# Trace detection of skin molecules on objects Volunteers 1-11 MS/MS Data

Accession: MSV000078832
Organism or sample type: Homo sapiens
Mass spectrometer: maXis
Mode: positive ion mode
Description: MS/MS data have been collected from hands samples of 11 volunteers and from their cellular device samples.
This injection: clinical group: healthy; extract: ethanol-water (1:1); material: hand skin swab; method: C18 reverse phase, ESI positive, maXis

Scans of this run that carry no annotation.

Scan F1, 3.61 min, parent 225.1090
95.0421|31
97.0987|25
99.9116|31
111.0819|19
125.0495|23
127.0838|25
133.1018|21
137.1056|21
161.9874|19
162.0051|21
166.9534|21
183.0997|30
185.1319|23
204.0194|17
207.1362|30
207.9842|20
211.1775|26
225.1100|100

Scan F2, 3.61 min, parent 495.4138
151.1142|27
175.0939|26
200.0363|26
205.0804|26
283.1220|26
336.2234|25
350.1090|28
365.2595|33
379.1956|27
383.7756|28
409.2346|26
416.0450|32
431.2772|30
454.2256|26
479.2349|53
479.5659|27
493.5737|28
495.4126|100

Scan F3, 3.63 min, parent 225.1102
105.0310|12
113.0611|17
127.0726|19
133.1040|17
144.0665|20
150.1938|15
161.1152|12
162.0101|10
165.0877|16
179.1729|11
183.9861|19
184.9695|19
185.0939|16
207.9829|16
209.1543|21
210.0546|17
210.1843|14
225.1110|100

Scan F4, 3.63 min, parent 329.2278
120.0648|15
122.0429|16
155.1083|15
165.1209|16
174.0795|18
176.9250|19
181.1296|18
213.0835|16
241.2003|20
277.0984|17
278.2007|15
289.1507|19
293.1382|16
293.1790|15
313.1684|16
327.2289|19
327.6536|17
329.2312|100

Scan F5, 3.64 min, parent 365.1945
107.0854|40
117.0546|45
125.1095|45
137.0637|43
183.1050|67
211.8803|44
241.2046|44
247.1186|41
259.0782|47
262.8502|48
265.1413|46
283.1554|53
311.7165|52
317.1370|46
335.1737|40
363.2155|54
363.2405|50
365.1908|100

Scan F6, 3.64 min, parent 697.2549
128.0745|35
333.0797|35
355.1883|35
359.7081|38
379.7339|40
450.7308|43
452.5399|41
490.7540|60
505.2361|40
538.0563|37
554.6758|35
578.6978|38
592.1573|53
632.9991|40
674.9393|42
690.7699|34
694.0565|37
697.2457|100

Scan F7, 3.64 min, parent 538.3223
124.0816|35
131.0674|33
171.0904|42
199.1378|47
243.1049|39
266.1689|45
280.0548|37
288.1573|33
294.1504|35
313.0945|34
319.9306|36
371.0599|33
465.6651|35
498.5037|36
519.0402|37
534.7996|42
535.2823|100
535.3395|58

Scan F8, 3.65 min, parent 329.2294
116.0841|6
127.0749|6
151.0360|6
177.0283|6
181.0788|7
182.1348|6
227.9762|7
232.1240|7
250.1356|8
255.1557|8
259.1904|6
260.1519|7
267.1954|6
292.0972|6
295.2055|7
320.2545|7
327.1972|7
329.2299|100

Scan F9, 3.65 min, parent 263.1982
113.0611|27
139.0782|20
154.9796|16
162.0076|18
170.1111|16
180.9530|20
191.0645|24
191.1003|16
205.0974|17
205.1373|32
213.0080|14
216.9594|18
221.9742|20
240.2022|23
251.1243|18
254.2035|16
260.0043|15
263.2003|100

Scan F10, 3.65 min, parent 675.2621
151.0392|100
169.0524|41
181.0541|26
200.1544|17
204.1188|16
207.0982|15
221.1630|17
263.1051|18
295.0962|16
313.0894|20
345.1696|16
378.1003|17
475.8361|19
554.7697|21
565.2303|16
565.7526|18
625.4908|25
673.2097|16

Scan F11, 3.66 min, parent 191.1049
106.0691|22
107.9640|43
117.0977|53
123.9576|12
150.9504|29
161.0647|13
191.1026|100

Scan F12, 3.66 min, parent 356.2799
98.0929|10
107.0854|9
109.0621|9
123.1143|11
163.1183|9
172.1144|9
179.0691|11
183.1024|8
226.0972|12
233.0947|9
279.2002|8
281.0543|9
290.0579|9
295.1645|9
304.2820|8
321.0487|8
354.1760|14
356.2816|100

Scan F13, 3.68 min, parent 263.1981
109.0621|55
118.0704|79
123.1205|100
127.0099|93
138.9915|59
164.0825|79
174.9940|64
177.0363|72
177.0919|50
181.0896|90
205.1309|67
217.0269|83
221.1216|60
228.1594|86
234.0948|72
241.0967|71
245.1281|97
245.2589|47

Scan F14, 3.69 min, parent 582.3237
89.0664|35
131.0583|35
151.0702|42
185.0318|37
193.1237|37
210.1082|39
265.1609|40
288.1709|35
328.1744|43
341.1170|34
378.1198|38
393.1994|35
567.6229|35
571.3439|36
571.8242|44
580.3116|35
580.3499|99
582.3262|100

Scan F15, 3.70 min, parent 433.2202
107.0479|31
127.0794|14
131.0466|31
133.0643|29
173.0990|14
187.1111|22
208.0704|14
280.1981|14
307.1680|100
308.1732|33
319.1685|14
331.7490|17
349.1761|15
361.1805|16
362.1776|18
418.7024|19
431.2084|25
433.2208|25

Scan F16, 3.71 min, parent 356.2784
114.0934|10
123.1132|12
147.0781|10
185.1265|9
214.9136|9
225.1054|10
239.1612|9
254.2099|9
259.2064|9
295.1304|10
310.0789|11
318.1509|11
338.1224|10
339.2315|9
341.2125|9
349.6663|10
354.2429|12
356.2811|100

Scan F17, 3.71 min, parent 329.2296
113.0569|26
132.0552|24
134.0143|23
137.0614|21
163.1107|23
189.1121|20
195.1133|21
201.0869|27
207.0933|22
214.2552|21
286.1252|22
289.1644|24
291.1564|29
313.1413|24
313.2073|24
320.1762|27
327.1463|22
329.2248|100

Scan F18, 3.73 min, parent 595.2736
107.0473|21
115.0359|39
184.0736|20
189.1300|16
267.1399|16
281.1474|17
283.1673|18
295.1036|23
307.1694|100
309.1812|20
344.1847|17
361.1794|22
379.1895|26
385.6789|18
395.1812|25
490.5511|17
590.8848|17
593.3136|47

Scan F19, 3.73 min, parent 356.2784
122.9674|18
133.0993|17
175.0174|22
193.0848|18
199.0836|22
247.0966|17
251.0641|18
254.2096|18
257.1800|17
295.1505|26
295.2018|19
313.0838|21
316.1044|31
316.1954|19
319.1092|19
345.1028|21
346.0826|21
356.2809|100

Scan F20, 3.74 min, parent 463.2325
89.0211|42
173.0589|44
189.1225|54
280.1279|40
282.1577|77
283.1676|100
306.0223|44
308.1100|48
345.1064|57
365.1907|46
376.1726|42
418.1690|42
433.1333|40
439.8935|46
441.1431|44
448.2570|40
460.2343|41
463.2271|89

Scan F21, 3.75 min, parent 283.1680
99.0821|24
101.0678|24
107.0457|100
111.0817|32
121.0604|25
139.1061|28
173.0600|26
180.0496|29
187.0144|23
204.0701|31
204.1042|27
211.0817|51
225.2184|25
242.0483|23
250.7962|24
254.0953|30
281.1372|25
283.1718|54

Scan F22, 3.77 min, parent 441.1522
109.1035|37
153.0941|32
181.0920|40
188.1094|34
192.8996|35
211.1252|34
265.1379|31
275.0909|32
279.1267|38
334.1292|33
338.0708|32
339.1761|33
438.2464|53
438.9046|41
439.1859|34
439.2360|41
439.2706|41
441.1482|100

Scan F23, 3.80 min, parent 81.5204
79.0164|100
79.0700|7
79.5198|45

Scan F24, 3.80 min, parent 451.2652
135.0823|37
154.0696|34
159.1168|34
195.1020|45
211.1541|34
221.1332|32
289.0728|35
332.1436|34
336.1100|33
336.2230|41
348.0574|35
362.4062|34
412.7449|36
433.2553|52
434.3262|34
449.2298|49
449.2466|58
451.2631|100

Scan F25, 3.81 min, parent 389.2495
165.0611|9
168.0368|7
193.0874|8
255.1966|7
303.1101|7
317.2217|7
328.7558|7
330.1059|7
337.9610|7
343.1582|7
346.1860|10
351.2668|7
370.1253|9
379.1098|7
387.1448|9
387.1929|8
387.2100|9
389.2479|100

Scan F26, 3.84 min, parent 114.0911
77.0545|14
96.0783|15
97.0673|16
102.0098|17
114.0913|100

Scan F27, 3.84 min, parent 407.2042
112.0524|32
145.1091|45
189.0600|37
201.1600|31
205.1343|47
209.0583|34
211.1571|34
233.0793|35
244.1603|43
245.9880|31
295.1711|39
321.0092|42
344.0875|34
371.2321|35
371.9989|50
374.6928|41
387.4073|34
407.2016|100

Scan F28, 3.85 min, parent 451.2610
89.0662|19
117.0653|17
121.0430|18
130.0628|16
172.9188|17
191.1138|18
235.1303|22
246.1440|21
254.1557|18
333.1739|17
359.2592|17
363.1488|16
364.1614|18
389.1944|18
397.1393|22
424.1322|17
449.2706|100
451.2672|34

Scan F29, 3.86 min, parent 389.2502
93.0668|20
145.0515|19
167.0738|18
181.0491|24
191.1797|21
211.1916|23
215.0620|19
217.7596|23
227.0636|21
275.0908|18
295.2358|19
349.0561|20
373.8461|22
374.4616|19
379.1137|21
387.2397|24
387.3209|19
389.2507|100

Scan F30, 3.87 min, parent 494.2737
89.0586|100
124.0810|51
125.0559|37
144.0759|44
166.0913|52
177.1141|39
199.0975|55
199.1199|43
210.1193|36
221.1369|65
255.7243|37
257.8181|39
267.1852|39
283.1785|40
309.8403|37
362.1221|38
445.1319|37
492.2386|39

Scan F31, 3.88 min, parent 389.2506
93.0687|20
107.0482|17
141.0882|19
216.0459|18
218.0854|22
236.1283|21
253.2209|19
281.1971|20
320.6526|21
335.1112|18
344.1645|24
351.2256|19
354.2538|19
367.1731|20
374.1882|19
387.1941|18
387.2299|39
389.2452|100

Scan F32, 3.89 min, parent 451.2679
207.0842|22
227.1314|25
248.2043|24
258.0352|34
282.8571|36
283.1884|24
289.0927|26
291.1490|24
310.0502|27
406.2526|22
413.4922|30
421.9308|24
433.1866|22
433.2582|22
440.9537|23
448.2675|22
449.2522|94
451.2614|100

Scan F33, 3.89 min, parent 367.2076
123.0445|25
137.0914|23
153.0343|23
163.0773|23
211.9928|29
219.1293|27
263.0755|24
275.2621|29
280.1541|24
283.0746|25
286.0740|25
303.1341|23
305.0381|24
351.2107|25
364.8255|26
365.1489|59
365.1949|55
367.2063|100

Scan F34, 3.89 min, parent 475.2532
103.0347|56
116.0602|59
147.0657|55
155.1031|58
203.0617|56
209.1242|53
214.1499|53
216.1541|70
232.0568|67
233.0790|53
236.1253|53
267.0420|59
316.1596|59
371.6686|56
373.1424|59
414.1639|53
473.2425|100
475.2484|100

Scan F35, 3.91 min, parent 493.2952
124.0814|15
125.0960|19
133.0869|17
155.0982|15
160.1546|15
219.1324|14
240.0382|14
269.1916|14
337.1717|15
339.0991|14
345.1569|16
382.3152|14
413.2432|15
427.2876|15
442.0656|15
457.2819|17
491.2732|23
493.3012|100

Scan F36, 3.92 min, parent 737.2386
138.0993|56
199.0750|56
207.0729|54
319.0912|58
335.1842|56
415.2233|72
437.1616|56
498.2157|54
545.9271|55
600.6907|54
692.5946|65
693.3590|53
695.3767|56
696.2371|56
719.0608|69
733.9025|55
734.6644|54
737.2319|100

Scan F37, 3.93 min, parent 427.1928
101.0598|32
132.1030|31
162.0630|29
182.1614|35
184.1478|32
203.1081|27
209.0811|29
245.1587|30
281.1405|29
301.0705|32
330.9447|33
360.2586|27
366.2707|31
396.1304|29
425.2046|29
425.2478|62
425.2896|27
427.1915|100

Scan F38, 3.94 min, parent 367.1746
109.0287|38
110.0695|45
128.1418|51
153.0934|43
165.0952|50
200.9991|43
208.1360|49
237.1044|48
267.1559|38
275.1336|40
305.1078|49
305.2050|37
331.1836|49
334.9258|55
347.2228|43
365.1833|100
365.2068|50
367.1756|40

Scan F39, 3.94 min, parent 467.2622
133.0855|45
163.1129|54
180.0789|46
223.0270|45
235.1484|46
318.9313|47
337.2447|46
345.1210|45
346.9338|44
349.1601|49
355.1092|46
356.1519|47
418.1484|45
440.9456|44
453.3055|47
457.1330|55
465.2010|91
465.2451|100

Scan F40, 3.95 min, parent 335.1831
113.0588|16
137.0575|25
181.1576|16
220.1021|18
226.1088|18
235.0661|16
258.0929|16
265.1054|15
270.0832|24
270.1388|17
291.0813|20
299.1583|17
301.1805|15
305.0800|17
317.0975|17
324.1776|18
329.0732|15
335.1847|100

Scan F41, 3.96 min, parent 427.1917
113.0292|26
143.0773|21
156.0484|23
239.0901|26
243.0892|22
270.1388|23
271.1433|22
321.0981|31
325.0806|26
331.1547|26
335.2134|22
365.1373|21
410.1144|26
422.1886|24
424.2303|23
425.2177|41
425.2429|61
427.1949|100

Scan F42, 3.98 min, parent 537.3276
133.0836|43
179.1142|23
200.0388|22
204.0816|25
220.0638|22
221.1394|25
309.1721|25
314.1650|28
366.0501|25
374.6773|22
494.1963|22
498.5095|22
509.9900|22
512.4633|23
526.2647|25
530.2737|46
535.3015|26
537.3239|100

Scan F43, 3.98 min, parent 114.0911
83.0703|3
86.0596|25
104.0163|24
104.1238|17
114.0908|100

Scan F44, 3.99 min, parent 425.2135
80.0564|34
128.0564|32
143.1083|39
217.1379|36
263.1435|31
266.1428|33
277.0703|35
281.1352|34
287.1619|32
316.0574|32
321.1374|31
354.9932|30
391.0917|38
391.9300|31
423.1990|62
423.2349|41
423.2629|49
425.2125|100

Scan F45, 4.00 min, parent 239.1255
95.0808|10
96.0841|27
105.0554|19
125.0671|19
155.1082|13
174.0111|20
177.0202|21
182.1212|22
191.8872|4
204.0703|37
206.8714|19
210.1121|30
218.1061|26
222.0954|19
227.0729|25
237.1106|25
239.1261|100

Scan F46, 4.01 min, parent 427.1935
89.0605|23
129.0508|20
133.0832|21
169.0904|22
193.1428|24
203.1394|22
209.0151|20
286.1113|26
293.2129|29
296.1080|21
328.1612|24
355.9156|27
407.2116|21
424.2304|20
425.1906|36
425.2183|100
425.2697|25
427.1948|73

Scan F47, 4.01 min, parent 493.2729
107.0503|46
144.0759|46
166.0883|54
215.0533|47
215.1204|46
253.1009|50
271.1696|44
293.1482|46
298.0517|58
342.2562|46
361.0747|50
397.9139|46
458.3034|46
477.2597|52
486.7085|65
491.2091|58
491.2591|100
493.2758|48

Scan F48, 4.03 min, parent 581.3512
82.9597|16
126.1012|15
133.1061|18
177.1156|18
188.1011|19
223.1161|17
235.8107|22
251.1333|15
287.1819|20
359.0553|17
360.0963|15
427.0491|19
438.8764|17
469.5092|15
501.7989|18
561.5208|20
579.3415|30
581.3525|100

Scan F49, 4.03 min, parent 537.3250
139.0780|15
151.0406|15
158.0497|14
173.9716|17
226.0908|18
226.1476|15
282.1719|15
286.1784|15
296.1147|15
353.7537|15
366.2554|16
375.1315|15
410.1545|16
493.1398|15
499.3115|15
534.3068|21
535.3171|31
537.3297|100

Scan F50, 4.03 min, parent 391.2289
87.0523|48
140.9465|54
149.0243|69
153.0910|47
157.0832|48
175.1015|48
204.0161|46
207.1501|69
217.1416|100
224.0737|48
232.1357|62
245.1462|51
260.1931|47
312.2324|61
345.1874|55
347.1412|56
352.8751|52
355.2103|46

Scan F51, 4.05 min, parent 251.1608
97.9904|43
110.1008|30
127.0747|35
131.1036|41
147.0779|42
152.9582|39
173.9350|45
177.0598|31
180.9153|32
192.0635|48
209.9794|34
210.9056|21
227.0518|26
231.0522|34
232.0782|28
240.0782|50
242.0979|49
251.1626|100

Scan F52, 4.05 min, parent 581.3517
86.0974|14
107.9680|18
131.0718|14
227.1358|14
287.8363|15
288.0827|16
290.0507|17
291.0949|15
298.1065|15
351.2184|14
381.2272|14
517.2875|15
534.1829|14
534.6013|17
573.2938|18
579.2878|22
579.3550|47
581.3569|100

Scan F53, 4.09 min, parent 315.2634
77.0702|4
85.0488|4
99.1159|4
175.0700|4
186.2320|5
189.0189|3
189.0955|4
192.8140|4
212.2013|100
213.2064|14
214.2078|7
216.1221|4
219.7659|4
244.1323|4
275.1172|4
278.1308|4
306.1093|5
315.2641|13

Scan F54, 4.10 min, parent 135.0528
94.0441|38
135.0520|100

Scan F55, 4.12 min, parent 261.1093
123.1174|10
135.0499|6
147.0032|7
150.0012|7
165.1285|10
168.1297|8
171.1163|6
187.0254|9
189.0900|9
204.1271|12
225.0872|9
226.1508|10
232.1237|12
232.2025|9
243.1206|10
254.0732|6
255.1300|6
261.1105|100

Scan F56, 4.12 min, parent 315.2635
113.0948|6
117.9752|7
144.0807|6
155.1446|13
167.0689|8
174.0190|7
204.1214|8
205.1257|7
212.2012|100
213.2039|9
214.2067|6
234.0975|7
243.8154|6
247.0903|7
273.0561|7
277.1957|7
298.2063|9
315.2629|16

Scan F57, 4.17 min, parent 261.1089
93.9670|8
95.0575|8
106.0710|8
134.9367|10
143.0869|8
168.0627|9
171.1267|10
187.1016|10
195.0381|6
219.8515|11
221.0652|8
222.0747|11
225.0753|7
227.1179|11
227.1689|9
258.0419|8
258.0962|5
261.1112|100

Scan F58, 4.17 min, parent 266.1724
98.9833|9
149.1353|17
168.9689|16
173.0548|13
180.9368|6
200.9936|9
213.0572|2
220.1671|16
221.0983|15
244.8881|18
248.2015|12
266.1745|100

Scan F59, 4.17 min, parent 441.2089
123.1175|16
125.0627|15
167.0689|16
172.0542|18
197.0770|13
206.1097|18
211.0977|15
265.0473|13
289.1336|15
315.1635|13
325.8343|14
336.0954|14
340.2650|13
346.1085|13
367.1202|13
419.1539|14
425.2552|15
441.2117|100

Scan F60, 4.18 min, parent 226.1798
84.0849|40
91.0574|42
121.0977|38
144.0879|36
163.1817|45
163.9413|26
168.9792|30
173.0941|36
174.9938|23
180.9449|46
184.0022|34
186.9601|33
189.9690|36
201.8347|26
205.0033|34
206.8213|22
214.1065|50
226.1826|100

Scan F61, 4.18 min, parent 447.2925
167.0843|7
180.0871|9
181.1242|7
187.1641|9
197.0961|8
205.1229|7
226.1807|10
235.0266|8
249.0388|8
256.1285|8
265.0862|7
271.1139|8
307.1123|7
371.2359|8
387.9790|8
428.1764|10
445.2645|12
447.2922|100

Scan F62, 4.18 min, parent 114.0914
90.9474|13
114.0918|100

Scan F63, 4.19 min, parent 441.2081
109.1077|12
117.0890|12
123.0800|12
140.1144|11
212.1032|14
239.1210|11
264.0639|11
271.0911|11
274.9129|12
276.8454|12
283.1720|13
311.2215|13
336.1757|11
356.0321|14
415.1223|11
423.1253|12
439.2424|11
441.2086|100

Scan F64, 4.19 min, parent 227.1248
81.0668|21
107.0833|22
123.1175|23
131.0810|15
147.1190|34
153.1256|16
159.0391|29
167.0689|27
167.9570|29
177.0493|19
184.9396|24
184.9721|33
193.1152|21
195.0520|22
199.0949|31
208.1678|28
216.0784|19
227.1250|100

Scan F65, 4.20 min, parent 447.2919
85.0653|14
128.0722|11
133.0879|12
163.0725|12
203.0488|11
211.1455|10
229.1547|16
235.1121|11
251.1178|10
268.0998|13
327.1820|15
331.9951|10
364.0628|12
398.9702|10
400.1111|17
403.2362|11
407.0273|11
447.2918|100

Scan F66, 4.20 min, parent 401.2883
82.8892|31
127.0748|34
157.0837|44
194.1198|33
216.1895|34
222.0866|33
223.1490|31
227.0640|34
302.8230|31
312.9396|31
322.7184|37
323.1044|41
349.2050|37
382.1872|53
383.2224|57
398.8748|47
399.1331|34
401.2873|100

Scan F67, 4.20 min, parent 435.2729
131.0704|34
227.1267|34
245.1353|41
261.1130|47
263.1512|37
271.1500|34
275.1306|36
292.1208|37
309.1268|34
323.2332|51
373.1929|34
377.2288|50
378.2422|43
389.2337|34
410.1832|34
433.2218|63
433.2600|99
435.2679|100

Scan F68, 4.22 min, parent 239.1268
83.0921|41
105.0351|42
108.1376|13
117.0869|48
123.0403|38
133.1040|23
163.0761|100
164.0849|20
165.1618|22
196.9203|21
197.0571|33
199.0696|22
213.0515|25
215.0564|30
239.1302|32

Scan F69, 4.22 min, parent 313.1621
86.1067|17
91.0556|12
125.0939|14
135.0777|13
206.0126|16
238.0366|14
247.2061|12
253.2846|13
258.1282|19
268.2398|15
275.1999|14
292.8011|15
293.2145|17
295.3078|15
297.1872|12
304.1188|14
311.1408|15
313.1653|100

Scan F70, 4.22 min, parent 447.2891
129.0984|27
140.0697|22
189.1339|26
227.1599|23
266.2208|21
288.1606|20
319.1377|21
319.6602|23
319.9447|25
333.1921|22
354.7011|22
362.6563|23
375.2090|22
406.2893|20
409.3130|22
410.8401|23
445.2774|32
447.2921|100

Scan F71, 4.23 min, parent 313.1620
85.0671|7
123.0379|7
144.1140|7
156.0930|7
169.1601|6
179.1274|6
200.0275|7
210.1206|7
216.0957|7
217.0938|6
262.1699|9
267.0844|9
274.0987|8
281.1906|6
299.1513|9
311.1505|6
311.1923|9
313.1607|100

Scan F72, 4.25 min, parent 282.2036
123.1152|26
158.9487|34
177.1206|39
181.8501|7
184.0264|12
197.0234|35
208.1332|32
214.8783|28
243.1480|39
247.2653|15
249.0951|27
252.0829|61
265.1701|36
267.0844|34
267.2665|36
273.1249|41
282.2049|100

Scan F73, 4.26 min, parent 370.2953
96.0919|5
98.0975|7
123.1174|7
131.0513|5
133.0901|4
167.0710|4
173.0522|4
205.0858|4
261.1051|9
295.1881|5
311.0985|5
311.1477|4
336.3835|5
337.1718|5
338.6745|5
358.1667|5
368.2223|4
370.2947|100

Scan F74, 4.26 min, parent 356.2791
99.0466|11
103.0510|14
123.1307|13
135.1137|11
146.0690|12
152.1034|13
155.1503|12
167.0791|11
184.1371|15
191.0863|13
197.0738|11
207.0845|13
215.0708|11
216.1251|11
225.0932|11
229.1034|11
313.2069|11
356.2803|100
